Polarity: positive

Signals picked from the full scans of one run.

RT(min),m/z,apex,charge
18.05,259.886,4.4e1,-
18.05,115.969,3.9e1,-
18.05,183.989,2.1e1,-
18.05,208.415,1.1e1,-
18.06,117.955,2.3e1,-
18.06,152.992,1.0e1,-
18.06,235.874,9.4e0,-
18.07,285.895,2.4e1,-
18.07,112.018,1.8e1,-
18.07,127.455,1.6e1,-
18.07,186.420,7.4e0,-
18.08,244.872,3.2e1,-
18.08,223.982,7.1e0,-
18.09,286.891,7.1e0,-
18.09,626.638,7.1e0,-
18.10,103.958,1.2e1,-
18.10,479.739,7.1e0,-
18.10,187.956,1.1e1,-
18.11,451.784,1.7e1,-
18.12,276.897,2.7e1,-
18.12,247.942,1.0e1,-
18.14,481.732,1.3e1,-
18.14,193.918,1.0e1,-
18.15,263.866,4.4e1,-
18.15,671.646,6.9e0,-
18.16,184.978,2.1e1,-
18.16,597.641,1.1e1,-
18.16,125.966,1.1e1,-
18.16,464.725,7.1e0,-
18.16,335.789,6.1e0,-
18.16,509.720,2.7e1,-
18.17,143.960,3.9e1,-
18.17,100.509,1.9e1,-
18.17,288.883,1.5e1,-
18.17,409.800,7.1e0,-
18.18,318.792,2.5e1,-
18.18,217.860,1.9e1,-
18.18,230.887,1.4e1,-
18.18,101.965,7.1e0,-
18.19,259.883,4.1e1,-
